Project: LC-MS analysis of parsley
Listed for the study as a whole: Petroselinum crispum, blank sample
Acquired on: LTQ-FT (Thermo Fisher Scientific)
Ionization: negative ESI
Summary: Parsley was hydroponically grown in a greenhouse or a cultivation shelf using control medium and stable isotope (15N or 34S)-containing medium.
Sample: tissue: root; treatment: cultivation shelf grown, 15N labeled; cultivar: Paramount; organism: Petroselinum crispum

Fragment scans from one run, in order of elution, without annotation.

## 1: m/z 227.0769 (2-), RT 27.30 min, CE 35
m/z 181.084 ... 100

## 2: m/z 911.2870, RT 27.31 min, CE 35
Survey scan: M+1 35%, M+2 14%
m/z 411.394 ... 100 / 454.512 ... 62 / 645.469 ... 50 / 764.940 ... 56 / 802.364 ... 31 / 823.729 ... 44 / 863.751 ... 35 / 866.273 ... 14 / 867.572 ... 33 / 880.451 ... 63

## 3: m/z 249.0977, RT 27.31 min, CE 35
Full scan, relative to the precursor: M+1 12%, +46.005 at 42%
m/z 155.058 ... 19 / 160.956 ... 33 / 167.151 ... 23 / 177.049 ... 14 / 189.018 ... 23 / 203.113 ... 22 / 204.920 ... 56 / 207.220 ... 18 / 213.087 ... 14 / 231.087 ... 100

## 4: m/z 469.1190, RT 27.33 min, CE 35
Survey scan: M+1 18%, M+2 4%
m/z 425.205 ... 100

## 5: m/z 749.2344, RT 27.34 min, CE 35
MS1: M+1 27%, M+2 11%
m/z 327.207 ... 26 / 369.248 ... 16 / 411.399 ... 100 / 454.829 ... 28 / 583.137 ... 26 / 586.939 ... 18 / 625.499 ... 29 / 665.527 ... 12 / 676.017 ... 16 / 702.895 ... 12

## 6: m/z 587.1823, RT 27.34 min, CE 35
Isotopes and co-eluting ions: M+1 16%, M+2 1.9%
m/z 318.896 ... 24 / 369.036 ... 22 / 451.275 ... 20 / 503.371 ... 46 / 507.062 ... 21 / 539.320 ... 18 / 540.739 ... 15 / 543.324 ... 46 / 569.188 ... 100 / 578.338 ... 43

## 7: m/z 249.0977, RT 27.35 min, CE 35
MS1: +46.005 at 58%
m/z 154.901 ... 12 / 161.107 ... 77 / 163.025 ... 20 / 166.848 ... 23 / 181.012 ... 20 / 194.919 ... 16 / 203.050 ... 44 / 204.929 ... 42 / 222.169 ... 11 / 231.160 ... 100

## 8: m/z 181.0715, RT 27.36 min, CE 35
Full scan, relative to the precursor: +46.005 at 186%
m/z 70.938 ... 5 / 88.871 ... 31 / 100.903 ... 38 / 112.974 ... 10 / 118.892 ... 34 / 130.978 ... 15 / 142.951 ... 11 / 148.950 ... 10 / 160.897 ... 6 / 162.995 ... 100

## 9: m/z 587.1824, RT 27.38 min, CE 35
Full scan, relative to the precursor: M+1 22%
m/z 232.892 ... 26 / 425.005 ... 25 / 447.335 ... 71 / 453.337 ... 24 / 469.436 ... 35 / 543.273 ... 84 / 551.375 ... 39 / 553.191 ... 43 / 568.118 ... 40 / 569.476 ... 100

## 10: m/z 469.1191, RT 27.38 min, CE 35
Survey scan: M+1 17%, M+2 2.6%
m/z 425.169 ... 65 / 426.272 ... 100

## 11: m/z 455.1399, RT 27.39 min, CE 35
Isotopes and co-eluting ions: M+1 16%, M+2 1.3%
m/z 339.238 ... 6 / 364.945 ... 4 / 369.285 ... 3 / 411.119 ... 100 / 413.166 ... 9

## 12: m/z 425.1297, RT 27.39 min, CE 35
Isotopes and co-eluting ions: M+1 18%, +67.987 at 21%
m/z 175.063 ... 8 / 207.176 ... 13 / 321.116 ... 100 / 339.212 ... 10 / 365.139 ... 28 / 377.221 ... 9 / 379.234 ... 8 / 383.204 ... 9 / 389.183 ... 14 / 407.132 ... 58

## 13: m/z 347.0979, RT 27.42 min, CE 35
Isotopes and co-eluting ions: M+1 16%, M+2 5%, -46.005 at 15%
m/z 301.106 ... 100

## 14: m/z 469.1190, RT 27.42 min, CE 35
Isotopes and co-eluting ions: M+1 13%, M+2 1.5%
m/z 423.902 ... 3 / 425.191 ... 100 / 426.313 ... 66

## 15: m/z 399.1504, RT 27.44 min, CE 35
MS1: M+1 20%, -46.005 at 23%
m/z 237.084 ... 3 / 353.232 ... 100

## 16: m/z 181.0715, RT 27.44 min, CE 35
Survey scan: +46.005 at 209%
m/z 58.918 ... 6 / 88.971 ... 29 / 100.989 ... 41 / 112.993 ... 12 / 118.837 ... 33 / 130.879 ... 15 / 142.943 ... 8 / 148.907 ... 10 / 160.974 ... 7 / 163.071 ... 100

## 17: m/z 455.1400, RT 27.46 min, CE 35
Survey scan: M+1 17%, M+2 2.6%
m/z 223.065 ... 3 / 339.251 ... 9 / 365.319 ... 4 / 369.167 ... 8 / 409.143 ... 4 / 411.168 ... 100

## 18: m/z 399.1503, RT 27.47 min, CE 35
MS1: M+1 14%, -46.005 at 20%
m/z 353.229 ... 100

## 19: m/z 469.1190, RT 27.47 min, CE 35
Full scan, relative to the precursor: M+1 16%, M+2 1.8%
m/z 425.231 ... 40 / 426.285 ... 100

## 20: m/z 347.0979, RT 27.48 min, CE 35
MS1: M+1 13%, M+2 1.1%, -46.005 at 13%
m/z 301.095 ... 100

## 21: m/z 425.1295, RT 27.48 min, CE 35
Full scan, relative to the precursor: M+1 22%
m/z 156.982 ... 4 / 174.992 ... 9 / 207.108 ... 18 / 307.170 ... 4 / 321.160 ... 100 / 339.235 ... 9 / 365.270 ... 33 / 383.211 ... 5 / 389.129 ... 5 / 407.247 ... 30

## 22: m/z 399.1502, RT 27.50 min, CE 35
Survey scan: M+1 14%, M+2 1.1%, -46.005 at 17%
m/z 353.202 ... 100

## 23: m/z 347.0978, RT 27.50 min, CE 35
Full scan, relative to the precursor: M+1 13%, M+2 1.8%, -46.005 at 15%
m/z 301.189 ... 100

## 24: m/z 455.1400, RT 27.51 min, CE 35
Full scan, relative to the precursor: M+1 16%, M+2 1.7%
m/z 285.704 ... 6 / 293.115 ... 8 / 339.218 ... 27 / 341.066 ... 18 / 368.894 ... 13 / 383.230 ... 11 / 409.074 ... 30 / 411.171 ... 100 / 426.774 ... 5 / 437.271 ... 21

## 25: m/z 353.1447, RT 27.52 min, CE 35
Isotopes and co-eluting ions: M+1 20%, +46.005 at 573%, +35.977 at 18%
m/z 161.039 ... 9 / 221.055 ... 100

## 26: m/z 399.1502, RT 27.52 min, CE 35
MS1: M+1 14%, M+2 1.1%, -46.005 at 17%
m/z 238.259 ... 4 / 354.217 ... 100 / 356.137 ... 4

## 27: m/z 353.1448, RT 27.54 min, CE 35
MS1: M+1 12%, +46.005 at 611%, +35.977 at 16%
m/z 160.970 ... 10 / 221.050 ... 100

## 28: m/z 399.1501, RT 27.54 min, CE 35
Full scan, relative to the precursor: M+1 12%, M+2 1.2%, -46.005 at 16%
m/z 353.087 ... 6 / 354.284 ... 100

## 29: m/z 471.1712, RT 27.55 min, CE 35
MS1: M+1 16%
m/z 353.257 ... 100 / 425.310 ... 9 / 426.240 ... 52 / 427.241 ... 27

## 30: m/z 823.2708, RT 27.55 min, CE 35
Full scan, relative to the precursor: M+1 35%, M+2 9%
m/z 425.237 ... 19 / 499.351 ... 40 / 625.191 ... 85 / 672.222 ... 42 / 691.799 ... 21 / 728.281 ... 100 / 746.114 ... 61 / 793.544 ... 46 / 804.158 ... 26 / 805.324 ... 30

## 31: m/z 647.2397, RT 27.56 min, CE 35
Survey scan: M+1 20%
m/z 248.934 ... 29 / 293.079 ... 38 / 353.214 ... 100 / 471.290 ... 35 / 511.212 ... 54 / 549.253 ... 60 / 567.255 ... 31 / 603.288 ... 57 / 622.218 ... 34 / 629.330 ... 67

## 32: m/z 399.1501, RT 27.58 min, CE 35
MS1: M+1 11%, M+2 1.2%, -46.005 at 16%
m/z 353.376 ... 13 / 354.310 ... 100

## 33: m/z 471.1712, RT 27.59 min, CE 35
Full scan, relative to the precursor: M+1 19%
m/z 353.225 ... 100 / 425.251 ... 4 / 426.233 ... 26 / 427.295 ... 14

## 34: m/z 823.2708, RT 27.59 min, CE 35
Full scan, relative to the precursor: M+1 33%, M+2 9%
m/z 340.719 ... 29 / 439.042 ... 34 / 469.238 ... 67 / 569.012 ... 35 / 682.153 ... 36 / 741.529 ... 100 / 760.670 ... 25 / 778.319 ... 58 / 804.878 ... 51 / 805.623 ... 36

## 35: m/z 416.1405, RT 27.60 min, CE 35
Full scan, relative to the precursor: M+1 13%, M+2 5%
m/z 229.943 ... 8 / 274.175 ... 4 / 277.068 ... 15 / 296.050 ... 9 / 298.986 ... 14 / 370.307 ... 10 / 377.186 ... 17 / 398.055 ... 100

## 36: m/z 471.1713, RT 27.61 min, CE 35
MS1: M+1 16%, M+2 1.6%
m/z 353.188 ... 100 / 426.212 ... 24 / 427.202 ... 10

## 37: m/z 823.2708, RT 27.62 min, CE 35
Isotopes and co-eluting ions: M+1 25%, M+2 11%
m/z 468.536 ... 100 / 583.122 ... 28 / 588.948 ... 51 / 676.481 ... 38 / 707.400 ... 29 / 776.884 ... 54 / 787.566 ... 53 / 804.142 ... 69 / 805.375 ... 29 / 806.029 ... 63

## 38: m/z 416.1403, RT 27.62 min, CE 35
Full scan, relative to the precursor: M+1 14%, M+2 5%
m/z 156.882 ... 38 / 184.925 ... 35 / 219.055 ... 24 / 277.184 ... 54 / 368.041 ... 22 / 369.922 ... 28 / 372.751 ... 100 / 397.266 ... 68 / 398.218 ... 97 / 402.115 ... 22

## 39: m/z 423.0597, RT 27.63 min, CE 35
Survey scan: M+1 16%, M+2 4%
m/z 119.020 ... 4 / 180.974 ... 4 / 199.049 ... 83 / 215.067 ... 34 / 243.014 ... 17 / 261.042 ... 100 / 343.190 ... 13 / 377.247 ... 3 / 379.202 ... 10

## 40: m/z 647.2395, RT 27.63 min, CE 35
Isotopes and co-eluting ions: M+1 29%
m/z 221.105 ... 36 / 305.167 ... 22 / 309.314 ... 21 / 353.369 ... 100 / 439.476 ... 26 / 453.078 ... 28 / 463.141 ... 18 / 513.517 ... 20 / 603.165 ... 20 / 628.804 ... 33

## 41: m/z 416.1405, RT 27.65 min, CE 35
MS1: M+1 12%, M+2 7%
m/z 179.004 ... 13 / 289.171 ... 5 / 312.091 ... 12 / 314.160 ... 17 / 314.977 ... 9 / 325.106 ... 7 / 342.021 ... 18 / 367.903 ... 26 / 369.808 ... 26 / 398.141 ... 100

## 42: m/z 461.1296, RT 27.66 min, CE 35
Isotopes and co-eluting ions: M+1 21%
m/z 160.991 ... 5 / 285.175 ... 14 / 417.235 ... 100 / 443.160 ... 19

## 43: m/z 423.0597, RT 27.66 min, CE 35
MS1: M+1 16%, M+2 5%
m/z 181.097 ... 8 / 198.987 ... 91 / 215.084 ... 36 / 242.989 ... 17 / 261.006 ... 100 / 343.233 ... 14 / 377.187 ... 4 / 379.315 ... 4

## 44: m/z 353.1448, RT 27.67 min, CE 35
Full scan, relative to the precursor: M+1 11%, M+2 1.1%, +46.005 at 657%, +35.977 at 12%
m/z 160.980 ... 10 / 221.062 ... 100 / 222.084 ... 15

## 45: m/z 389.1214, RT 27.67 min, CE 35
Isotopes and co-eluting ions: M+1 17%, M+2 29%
m/z 195.093 ... 5 / 249.206 ... 3 / 272.850 ... 5 / 286.067 ... 5 / 353.270 ... 100

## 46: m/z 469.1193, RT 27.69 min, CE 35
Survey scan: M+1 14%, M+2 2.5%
m/z 425.267 ... 100

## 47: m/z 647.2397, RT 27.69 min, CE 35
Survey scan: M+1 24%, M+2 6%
m/z 221.142 ... 6 / 292.871 ... 8 / 353.274 ... 100 / 395.065 ... 7 / 449.264 ... 4 / 541.182 ... 10 / 551.453 ... 5 / 611.546 ... 7 / 628.281 ... 6 / 629.438 ... 30

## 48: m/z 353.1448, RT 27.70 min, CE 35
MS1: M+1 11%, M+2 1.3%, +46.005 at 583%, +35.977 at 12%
m/z 161.022 ... 9 / 221.080 ... 100 / 222.097 ... 18

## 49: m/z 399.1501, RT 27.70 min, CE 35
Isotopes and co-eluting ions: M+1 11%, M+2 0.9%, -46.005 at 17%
m/z 353.257 ... 11 / 354.416 ... 10 / 355.210 ... 100

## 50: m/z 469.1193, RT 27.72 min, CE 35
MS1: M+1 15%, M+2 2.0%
m/z 425.185 ... 100

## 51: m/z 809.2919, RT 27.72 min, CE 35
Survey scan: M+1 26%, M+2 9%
m/z 493.243 ... 56 / 510.295 ... 59 / 543.550 ... 32 / 587.477 ... 30 / 630.324 ... 28 / 678.093 ... 48 / 722.964 ... 100 / 761.534 ... 34 / 767.606 ... 49 / 791.648 ... 81

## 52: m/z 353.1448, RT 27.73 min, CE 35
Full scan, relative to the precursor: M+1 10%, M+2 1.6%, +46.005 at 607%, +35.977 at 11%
m/z 160.982 ... 11 / 221.062 ... 100 / 222.151 ... 19

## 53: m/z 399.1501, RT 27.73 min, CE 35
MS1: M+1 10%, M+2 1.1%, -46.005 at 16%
m/z 353.244 ... 11 / 354.172 ... 6 / 355.220 ... 100

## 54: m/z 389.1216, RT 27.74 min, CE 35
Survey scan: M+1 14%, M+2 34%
m/z 353.199 ... 100

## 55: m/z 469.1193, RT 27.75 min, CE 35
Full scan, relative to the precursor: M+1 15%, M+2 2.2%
m/z 423.329 ... 3 / 425.236 ... 100

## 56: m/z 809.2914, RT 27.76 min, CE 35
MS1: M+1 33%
m/z 411.143 ... 39 / 517.414 ... 55 / 632.926 ... 47 / 640.133 ... 49 / 700.412 ... 58 / 747.448 ... 69 / 764.874 ... 49 / 766.291 ... 90 / 767.807 ... 59 / 790.604 ... 100

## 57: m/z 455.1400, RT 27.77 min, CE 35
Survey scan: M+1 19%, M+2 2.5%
m/z 293.183 ... 5 / 339.147 ... 84 / 341.195 ... 11 / 345.147 ... 4 / 378.229 ... 4 / 407.020 ... 4 / 409.118 ... 44 / 411.257 ... 100 / 427.030 ... 11 / 437.272 ... 17

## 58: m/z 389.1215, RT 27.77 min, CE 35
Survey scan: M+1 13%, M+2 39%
m/z 273.275 ... 3 / 345.224 ... 5 / 353.191 ... 100

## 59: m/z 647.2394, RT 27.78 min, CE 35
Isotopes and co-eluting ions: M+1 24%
m/z 385.286 ... 33 / 471.305 ... 46 / 512.127 ... 35 / 516.240 ... 38 / 544.592 ... 37 / 560.252 ... 63 / 562.325 ... 53 / 621.329 ... 49 / 626.600 ... 27 / 629.704 ... 100

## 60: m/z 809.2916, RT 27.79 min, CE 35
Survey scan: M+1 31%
m/z 421.084 ... 10 / 566.092 ... 9 / 591.475 ... 15 / 644.939 ... 14 / 684.191 ... 25 / 722.905 ... 31 / 727.255 ... 13 / 764.578 ... 43 / 777.535 ... 14 / 791.417 ... 100

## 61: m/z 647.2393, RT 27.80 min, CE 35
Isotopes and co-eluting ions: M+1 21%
m/z 298.170 ... 38 / 516.425 ... 73 / 517.288 ... 39 / 527.955 ... 34 / 532.332 ... 81 / 533.538 ... 38 / 562.116 ... 99 / 603.342 ... 77 / 604.651 ... 44 / 630.125 ... 100

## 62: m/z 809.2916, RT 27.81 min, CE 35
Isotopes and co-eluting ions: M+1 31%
m/z 346.960 ... 14 / 513.625 ... 9 / 516.100 ... 44 / 582.123 ... 10 / 620.023 ... 9 / 714.204 ... 22 / 724.227 ... 100 / 736.371 ... 21 / 783.751 ... 33 / 792.587 ... 16

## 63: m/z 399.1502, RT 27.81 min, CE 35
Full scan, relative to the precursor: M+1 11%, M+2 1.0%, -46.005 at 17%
m/z 353.233 ... 12 / 354.275 ... 7 / 355.232 ... 100

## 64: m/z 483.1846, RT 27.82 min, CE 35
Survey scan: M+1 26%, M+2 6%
m/z 274.966 ... 14 / 353.311 ... 100 / 361.087 ... 18 / 373.231 ... 83 / 397.335 ... 25 / 399.044 ... 38 / 417.205 ... 21 / 437.076 ... 52 / 439.245 ... 23 / 465.268 ... 96

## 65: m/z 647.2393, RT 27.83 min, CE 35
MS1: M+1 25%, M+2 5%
m/z 352.934 ... 15 / 354.166 ... 31 / 440.302 ... 21 / 472.116 ... 21 / 494.223 ... 78 / 560.314 ... 30 / 562.132 ... 19 / 630.105 ... 100 / 630.927 ... 16 / 632.284 ... 55

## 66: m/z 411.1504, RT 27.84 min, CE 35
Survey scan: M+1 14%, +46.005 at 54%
m/z 351.238 ... 24 / 369.282 ... 100

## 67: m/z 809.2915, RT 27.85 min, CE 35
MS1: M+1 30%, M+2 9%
m/z 422.095 ... 4 / 584.399 ... 5 / 628.492 ... 8 / 673.385 ... 33 / 692.173 ... 4 / 722.631 ... 9 / 724.312 ... 100 / 765.385 ... 14 / 766.228 ... 40 / 773.899 ... 15

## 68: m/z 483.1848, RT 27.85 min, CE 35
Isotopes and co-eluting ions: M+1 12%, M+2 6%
m/z 353.266 ... 85 / 373.188 ... 100 / 377.257 ... 20 / 397.149 ... 23 / 399.342 ... 34 / 405.384 ... 17 / 437.118 ... 72 / 439.238 ... 28 / 447.229 ... 44 / 465.009 ... 76

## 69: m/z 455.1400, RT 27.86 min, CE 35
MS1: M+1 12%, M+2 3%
m/z 174.868 ... 3 / 324.084 ... 3 / 339.332 ... 10 / 348.315 ... 6 / 356.244 ... 5 / 370.057 ... 4 / 410.210 ... 9 / 411.076 ... 15 / 412.310 ... 100 / 420.100 ... 11

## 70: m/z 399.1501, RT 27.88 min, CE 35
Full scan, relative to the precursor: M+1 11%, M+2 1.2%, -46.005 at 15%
m/z 353.205 ... 100

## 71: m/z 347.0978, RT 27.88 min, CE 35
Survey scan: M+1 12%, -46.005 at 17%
m/z 167.056 ... 4 / 301.199 ... 100

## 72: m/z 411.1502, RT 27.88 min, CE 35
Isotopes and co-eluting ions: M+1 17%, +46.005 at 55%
m/z 351.236 ... 32 / 369.198 ... 100

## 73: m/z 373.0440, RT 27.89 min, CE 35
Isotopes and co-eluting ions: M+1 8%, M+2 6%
m/z 287.061 ... 51 / 329.105 ... 100 / 355.158 ... 4

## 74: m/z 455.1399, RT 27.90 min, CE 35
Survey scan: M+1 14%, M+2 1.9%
m/z 340.163 ... 15 / 356.038 ... 7 / 369.273 ... 6 / 395.321 ... 10 / 410.328 ... 30 / 411.218 ... 17 / 412.292 ... 100 / 419.999 ... 7 / 433.935 ... 8 / 437.268 ... 9

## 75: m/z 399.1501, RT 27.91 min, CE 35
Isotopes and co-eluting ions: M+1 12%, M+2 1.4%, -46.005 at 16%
m/z 353.182 ... 100

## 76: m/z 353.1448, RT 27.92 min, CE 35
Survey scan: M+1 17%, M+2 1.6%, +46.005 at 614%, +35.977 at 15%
m/z 160.939 ... 11 / 221.071 ... 100

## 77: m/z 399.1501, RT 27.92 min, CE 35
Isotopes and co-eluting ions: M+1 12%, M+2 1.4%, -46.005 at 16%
m/z 353.175 ... 8 / 354.222 ... 100 / 382.010 ... 3

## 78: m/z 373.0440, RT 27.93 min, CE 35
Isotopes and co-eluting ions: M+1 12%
m/z 287.114 ... 54 / 329.103 ... 100 / 355.181 ... 4

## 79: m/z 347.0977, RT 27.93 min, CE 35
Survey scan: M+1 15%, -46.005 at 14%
m/z 301.193 ... 100

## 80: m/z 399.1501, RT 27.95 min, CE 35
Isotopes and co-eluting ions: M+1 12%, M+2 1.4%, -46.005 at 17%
m/z 353.198 ... 100

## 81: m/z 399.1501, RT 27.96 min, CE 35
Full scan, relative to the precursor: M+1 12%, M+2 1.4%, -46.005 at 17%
m/z 353.239 ... 13 / 354.213 ... 100

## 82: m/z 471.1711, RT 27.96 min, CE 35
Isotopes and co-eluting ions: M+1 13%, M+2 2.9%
m/z 353.218 ... 100

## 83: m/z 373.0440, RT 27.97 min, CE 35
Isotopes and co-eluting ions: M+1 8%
m/z 287.107 ... 45 / 329.116 ... 100 / 355.105 ... 4

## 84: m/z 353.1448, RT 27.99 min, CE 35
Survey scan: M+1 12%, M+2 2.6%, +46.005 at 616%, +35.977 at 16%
m/z 160.971 ... 9 / 221.042 ... 100

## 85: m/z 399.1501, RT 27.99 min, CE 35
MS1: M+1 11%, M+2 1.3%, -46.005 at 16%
m/z 238.208 ... 3 / 354.336 ... 100 / 382.305 ... 3

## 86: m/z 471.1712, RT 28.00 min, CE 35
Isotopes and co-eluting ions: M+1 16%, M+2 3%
m/z 353.192 ... 100

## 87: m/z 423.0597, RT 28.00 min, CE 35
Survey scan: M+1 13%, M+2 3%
m/z 181.086 ... 5 / 199.006 ... 87 / 200.039 ... 9 / 214.987 ... 29 / 216.078 ... 3 / 242.918 ... 18 / 261.063 ... 100 / 262.037 ... 13 / 343.169 ... 8 / 379.155 ... 5

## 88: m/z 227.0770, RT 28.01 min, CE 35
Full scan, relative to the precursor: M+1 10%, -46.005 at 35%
m/z 181.089 ... 100 / 183.200 ... 3

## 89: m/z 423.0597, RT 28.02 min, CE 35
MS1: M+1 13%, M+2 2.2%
m/z 118.980 ... 3 / 181.151 ... 5 / 198.967 ... 88 / 214.980 ... 27 / 243.012 ... 17 / 261.011 ... 100 / 343.212 ... 8 / 379.206 ... 3

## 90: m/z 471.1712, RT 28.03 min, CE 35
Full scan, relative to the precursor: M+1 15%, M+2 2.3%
m/z 353.227 ... 100

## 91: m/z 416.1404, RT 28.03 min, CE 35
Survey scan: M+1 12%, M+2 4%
m/z 279.077 ... 14 / 319.957 ... 13 / 353.371 ... 19 / 368.059 ... 41 / 369.298 ... 24 / 370.152 ... 21 / 398.278 ... 100 / 399.309 ... 9

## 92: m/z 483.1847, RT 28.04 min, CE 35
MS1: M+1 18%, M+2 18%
m/z 351.323 ... 11 / 353.337 ... 100 / 361.147 ... 7 / 373.127 ... 31 / 397.168 ... 6 / 398.987 ... 38 / 436.819 ... 26 / 439.188 ... 14 / 464.189 ... 8 / 465.327 ... 34

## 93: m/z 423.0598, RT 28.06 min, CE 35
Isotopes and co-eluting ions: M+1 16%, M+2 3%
m/z 181.073 ... 6 / 199.031 ... 82 / 215.058 ... 27 / 242.884 ... 18 / 261.033 ... 100 / 343.269 ... 11 / 379.194 ... 6

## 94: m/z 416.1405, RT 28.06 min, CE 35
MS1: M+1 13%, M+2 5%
m/z 281.183 ... 30 / 372.216 ... 87 / 397.337 ... 26 / 398.144 ... 100

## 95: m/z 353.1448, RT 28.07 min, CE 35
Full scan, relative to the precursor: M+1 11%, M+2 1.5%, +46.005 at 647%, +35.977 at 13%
m/z 161.018 ... 9 / 221.057 ... 100 / 222.175 ... 14

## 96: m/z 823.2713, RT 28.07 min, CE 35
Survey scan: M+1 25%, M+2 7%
m/z 470.099 ... 56 / 523.261 ... 32 / 625.782 ... 39 / 661.331 ... 43 / 693.597 ... 29 / 717.062 ... 38 / 743.355 ... 88 / 775.420 ... 88 / 804.377 ... 56 / 805.498 ... 100

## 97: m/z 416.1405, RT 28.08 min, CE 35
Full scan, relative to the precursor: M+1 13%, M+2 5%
m/z 123.088 ... 29 / 156.801 ... 14 / 159.005 ... 13 / 161.181 ... 14 / 174.800 ... 19 / 177.049 ... 29 / 231.280 ... 15 / 277.136 ... 19 / 337.388 ... 13 / 397.332 ... 100

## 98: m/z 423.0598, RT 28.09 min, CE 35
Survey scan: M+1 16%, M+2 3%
m/z 181.108 ... 5 / 199.068 ... 100 / 215.056 ... 34 / 242.987 ... 17 / 261.024 ... 100 / 343.242 ... 12 / 379.229 ... 5

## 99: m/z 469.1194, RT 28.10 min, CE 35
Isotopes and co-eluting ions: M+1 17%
m/z 425.186 ... 100

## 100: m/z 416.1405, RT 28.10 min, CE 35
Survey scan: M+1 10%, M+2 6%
m/z 281.089 ... 17 / 330.112 ... 11 / 342.107 ... 17 / 344.064 ... 46 / 372.206 ... 33 / 397.239 ... 20 / 398.104 ... 100

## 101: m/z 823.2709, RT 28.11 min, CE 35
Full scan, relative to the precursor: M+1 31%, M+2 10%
m/z 471.262 ... 25 / 548.969 ... 52 / 589.082 ... 28 / 737.110 ... 51 / 757.258 ... 67 / 769.450 ... 32 / 779.172 ... 58 / 791.463 ... 36 / 804.704 ... 25 / 805.550 ... 100

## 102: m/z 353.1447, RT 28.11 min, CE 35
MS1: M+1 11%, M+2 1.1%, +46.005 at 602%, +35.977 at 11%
m/z 161.082 ... 9 / 221.082 ... 100 / 222.094 ... 17

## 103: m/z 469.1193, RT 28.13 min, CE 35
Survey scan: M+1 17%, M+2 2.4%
m/z 425.192 ... 100

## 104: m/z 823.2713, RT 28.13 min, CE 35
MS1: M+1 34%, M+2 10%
m/z 470.803 ... 22 / 631.304 ... 39 / 671.005 ... 24 / 691.385 ... 39 / 695.474 ... 22 / 786.452 ... 30 / 791.206 ... 58 / 793.537 ... 31 / 804.435 ... 100 / 805.358 ... 29

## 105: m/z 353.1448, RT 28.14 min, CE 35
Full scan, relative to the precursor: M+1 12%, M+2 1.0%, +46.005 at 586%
m/z 160.973 ... 11 / 221.120 ... 100 / 222.080 ... 14

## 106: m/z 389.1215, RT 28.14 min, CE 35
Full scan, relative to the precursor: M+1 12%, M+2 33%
m/z 353.282 ... 100

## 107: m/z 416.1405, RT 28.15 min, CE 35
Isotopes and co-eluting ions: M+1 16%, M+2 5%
m/z 148.844 ... 25 / 185.197 ... 42 / 217.184 ... 31 / 219.140 ... 27 / 237.000 ... 48 / 283.176 ... 31 / 301.096 ... 56 / 343.232 ... 24 / 374.026 ... 21 / 397.197 ... 100

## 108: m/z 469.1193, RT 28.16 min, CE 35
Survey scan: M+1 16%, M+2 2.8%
m/z 425.201 ... 100

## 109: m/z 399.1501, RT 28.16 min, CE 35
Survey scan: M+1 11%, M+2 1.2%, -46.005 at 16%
m/z 353.226 ... 14 / 355.152 ... 100

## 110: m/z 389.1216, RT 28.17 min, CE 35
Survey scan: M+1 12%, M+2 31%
m/z 301.003 ... 6 / 353.188 ... 100

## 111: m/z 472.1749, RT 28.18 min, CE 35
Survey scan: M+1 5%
m/z 295.316 ... 5 / 353.222 ... 55 / 354.195 ... 100 / 428.233 ... 6

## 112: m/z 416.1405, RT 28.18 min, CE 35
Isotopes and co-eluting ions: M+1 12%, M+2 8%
m/z 128.868 ... 28 / 175.117 ... 19 / 186.972 ... 20 / 188.906 ... 24 / 193.021 ... 25 / 232.269 ... 24 / 235.272 ... 22 / 330.787 ... 46 / 337.187 ... 74 / 397.044 ... 100

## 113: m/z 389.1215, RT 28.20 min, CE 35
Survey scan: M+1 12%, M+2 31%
m/z 120.883 ... 5 / 209.046 ... 6 / 301.050 ... 18 / 353.286 ... 100 / 371.061 ... 6

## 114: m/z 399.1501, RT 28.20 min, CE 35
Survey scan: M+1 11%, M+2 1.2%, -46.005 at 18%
m/z 353.318 ... 10 / 355.155 ... 100

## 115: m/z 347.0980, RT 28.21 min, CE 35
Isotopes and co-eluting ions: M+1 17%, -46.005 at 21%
m/z 167.002 ... 15 / 183.122 ... 3 / 301.149 ... 100 / 303.043 ... 7

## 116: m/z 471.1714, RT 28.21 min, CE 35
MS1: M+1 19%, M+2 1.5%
m/z 295.109 ... 4 / 353.205 ... 77 / 354.287 ... 100 / 411.195 ... 5 / 427.302 ... 4 / 428.213 ... 6 / 453.389 ... 8

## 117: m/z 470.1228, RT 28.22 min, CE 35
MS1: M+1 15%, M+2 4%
m/z 307.004 ... 4 / 338.880 ... 4 / 341.177 ... 7 / 425.193 ... 30 / 426.274 ... 100

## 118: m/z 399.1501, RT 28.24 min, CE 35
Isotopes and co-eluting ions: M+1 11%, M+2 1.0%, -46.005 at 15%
m/z 353.191 ... 11 / 354.259 ... 11 / 355.199 ... 100
